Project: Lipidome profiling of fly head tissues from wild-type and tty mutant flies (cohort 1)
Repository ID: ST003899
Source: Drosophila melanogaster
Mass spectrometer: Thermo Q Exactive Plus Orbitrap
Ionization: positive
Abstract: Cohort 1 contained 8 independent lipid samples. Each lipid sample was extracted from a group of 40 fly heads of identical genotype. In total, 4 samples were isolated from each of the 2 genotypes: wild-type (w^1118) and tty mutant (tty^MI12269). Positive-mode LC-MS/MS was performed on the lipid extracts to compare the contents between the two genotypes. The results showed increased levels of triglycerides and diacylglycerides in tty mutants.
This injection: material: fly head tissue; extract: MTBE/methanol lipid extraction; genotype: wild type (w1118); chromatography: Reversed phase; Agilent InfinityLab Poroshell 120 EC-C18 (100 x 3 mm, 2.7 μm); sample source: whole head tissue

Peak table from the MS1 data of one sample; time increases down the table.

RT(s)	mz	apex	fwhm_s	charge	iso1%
882	622.577	1.4e5	9	1	32
882	824.698	1.3e5	24	1	60
882	778.656	1.3e5	13	1	44
882	605.551	1.2e5	14	-	-
882	734.473	1.2e5	8	1	60
882	894.777	1.1e5	8	1	62
882	622.614	1.1e5	10	-	-
882	419.352	9.6e4	8	-	-
882	718.561	9.3e4	9	1	50
882	784.704	6.9e4	10	-	-
882	359.316	6.5e4	45	-	-
882	709.577	6.3e4	11	-	-
882	848.698	6.1e4	15	-	-
882	777.621	5.8e4	9	-	-
882	850.715	5.7e4	21	-	-
882	757.676	5.3e4	12	-	-
883	748.645	5.5e4	7	-	-
884	826.714	1.0e5	19	-	-
885	766.656	4.6e5	15	1	50
885	666.567	4.4e5	12	1	44
885	792.671	2.0e5	16	1	52
885	726.604	1.9e5	11	1	41
885	810.682	1.7e5	12	-	-
885	984.801	1.7e5	10	1	94
885	377.321	1.6e5	12	1	28
885	828.649	1.4e5	10	-	-
885	530.466	1.3e5	11	-	-
885	341.305	1.1e5	24	-	-
885	712.625	1.1e5	10	1	48
885	756.673	9.2e4	11	-	-
885	728.641	8.3e4	9	-	-
885	818.664	8.0e4	13	-	-
885	920.792	6.7e4	10	-	-
885	818.687	6.7e4	11	1	45
885	996.837	5.4e4	8	-	-
885	824.735	5.4e4	20	-	-
886	529.462	3.1e5	11	-	-
886	630.558	5.7e4	11	-	-
886	986.799	5.4e4	9	-	-
887	579.535	1.9e5	10	1	42
887	1054.298	1.2e5	10	1	94
887	584.635	7.3e4	12	1	42
887	829.653	6.6e4	13	-	-
887	668.620	5.4e4	11	-	-
888	946.808	9.0e4	10	-	-
888	649.644	6.2e4	9	-	-
888	811.686	9.0e4	12	-	-
889	598.650	1.9e5	11	1	43
889	724.610	1.4e5	12	1	51
889	762.638	1.3e5	11	1	49
889	1010.816	5.9e4	9	-	-
889	668.656	5.7e4	13	-	-
889	624.630	5.3e4	13	-	-
889	612.629	5.1e4	15	-	-
889	684.604	4.9e4	6	-	-
890	643.571	1.5e5	10	-	-
890	381.300	1.0e5	10	-	-
890	648.641	1.0e5	10	-	-
890	947.811	6.0e4	11	-	-
890	355.285	6.4e4	13	-	-
890	870.695	6.4e4	11	-	-
890	726.650	5.2e4	6	-	-
891	852.730	6.8e4	12	1	62
891	477.503	6.1e4	12	-	-
891	679.431	5.8e4	9	-	-
891	704.582	5.7e4	11	-	-
891	549.561	5.4e4	11	1	47
891	642.568	3.4e5	11	-	-
891	659.522	2.5e5	9	1	41
891	712.609	7.2e4	10	-	-
891	613.462	6.7e4	10	1	54
891	751.629	6.2e4	13	-	-
892	724.646	5.2e5	10	1	49
892	738.661	4.1e5	11	1	48
892	692.583	3.4e5	11	-	-
892	628.588	9.8e4	9	1	41
892	827.717	6.5e4	18	-	-
892	922.772	6.4e4	11	-	-
892	666.604	1.6e5	10	-	-
894	800.699	1.3e5	14	1	64
894	580.603	7.6e4	13	1	44
894	667.607	6.9e4	9	-	-
894	1128.317	4.9e4	11	-	-
894	808.703	3.2e5	25	1	62
894	750.625	1.3e5	10	-	-
894	820.703	1.3e5	12	-	-
894	755.462	1.2e5	9	1	60
894	788.654	9.2e4	12	1	61
894	712.682	8.7e4	7	1	49
894	624.593	8.6e4	9	1	46
894	751.664	6.7e4	7	-	-
894	719.602	6.2e4	12	-	-
894	804.649	6.1e4	7	1	53
894	1129.318	5.6e4	8	-	-
894	544.494	5.4e4	12	-	-
895	548.541	1.9e5	9	1	46
895	806.687	1.5e5	31	-	-
895	781.675	1.2e5	32	-	-
895	738.625	1.2e5	11	1	50
895	594.619	6.3e4	11	-	-
895	813.702	6.1e4	15	-	-
895	776.640	5.5e4	10	-	-
895	784.631	5.3e4	8	-	-
895	684.615	3.2e5	6	-	-
895	712.646	1.1e5	9	1	42
895	686.621	6.0e4	8	-	-
896	768.672	2.0e5	16	1	55
896	821.706	6.8e4	15	-	-
897	685.619	1.7e5	7	-	-
897	659.592	1.1e5	9	-	-
897	1012.832	8.1e4	10	-	-
897	762.579	5.4e4	9	-	-
899	724.588	8.6e4	9	1	67
900	740.677	4.8e5	11	-	-
900	726.661	4.4e5	10	1	55
900	642.604	3.2e5	9	-	-
900	710.609	2.6e5	6	1	48
900	393.315	2.5e5	13	-	-
900	782.688	2.3e5	10	-	-
900	365.320	2.0e5	8	1	26
900	661.539	1.8e5	8	1	46
900	607.567	1.6e5	16	1	39
900	797.786	1.5e5	18	-	-
900	524.577	1.4e5	11	1	44
900	949.827	1.4e5	6	-	-
900	812.698	1.3e5	9	-	-
900	838.751	1.2e5	14	-	-
900	696.603	9.6e4	5	-	-
900	795.691	8.3e4	27	-	-
900	696.687	7.9e4	12	-	-
900	838.535	7.5e4	6	1	76
900	1013.835	6.1e4	8	-	-
900	675.572	5.3e4	10	-	-
900	510.561	5.2e4	11	-	-
900	736.632	5.0e4	7	-	-
900	583.567	4.9e4	9	-	-
901	741.680	2.4e5	12	-	-
901	948.823	1.8e5	10	-	-
901	794.687	1.4e5	29	-	-
901	786.646	1.4e5	13	-	-
901	783.691	1.3e5	9	-	-
901	643.607	1.3e5	10	-	-
901	691.566	1.2e5	9	-	-
901	798.790	1.2e5	11	-	-
901	822.719	1.1e5	26	-	-
901	974.839	8.1e4	7	1	65
901	747.597	6.3e4	7	-	-
901	652.661	5.7e4	8	-	-
901	872.712	5.4e4	11	-	-
901	699.553	5.1e4	8	-	-
902	668.619	1.3e5	8	-	-
902	698.631	1.1e5	5	-	-
902	640.697	1.1e5	11	1	49
902	880.761	9.2e4	12	-	-
902	754.682	6.2e4	7	-	-
902	878.746	5.9e4	23	-	-
905	687.554	3.1e5	9	1	47
905	814.672	2.9e5	13	1	63
905	752.641	2.6e5	11	1	47
905	732.614	2.2e5	11	1	54
905	778.656	1.8e5	10	1	50
905	764.677	1.5e5	17	-	-
905	906.777	1.2e5	27	-	-
905	787.650	6.4e4	12	-	-
905	860.677	6.2e4	10	-	-
905	930.776	6.1e4	13	1	66
905	692.570	6.0e4	8	-	-
905	669.623	5.3e4	9	-	-
905	834.719	2.0e5	24	1	58
905	812.662	1.4e5	10	1	60
905	904.761	1.2e5	12	1	73
905	790.692	7.4e4	8	-	-
905	626.682	6.4e4	13	-	-
907	714.573	1.1e5	7	-	-
907	774.625	5.6e4	7	-	-
908	427.357	5.1e4	9	-	-
908	791.695	5.1e4	9	-	-
909	778.692	5.2e5	8	1	52
909	954.598	4.8e5	10	1	83
909	794.715	8.8e4	5	-	-
909	723.592	7.3e4	6	-	-
909	932.793	7.3e4	12	-	-
909	751.665	5.7e4	9	-	-
909	701.570	1.1e5	5	1	56
909	796.704	9.4e4	9	-	-
910	736.635	3.5e5	4	-	-
910	713.569	2.1e5	8	-	-
910	838.677	1.2e5	10	1	67
910	699.596	8.7e4	8	1	30
910	740.713	8.2e4	10	1	53
910	647.460	6.5e4	8	-	-
910	746.599	1.3e5	7	-	-
910	775.736	6.6e4	8	-	-
910	572.525	6.0e4	9	1	49
911	743.659	9.6e4	8	-	-
912	714.625	5.3e4	10	-	-
913	810.719	2.0e5	10	1	60
913	866.781	1.3e5	7	-	-
913	758.629	6.2e4	4	-	-
913	466.499	5.2e4	7	-	-
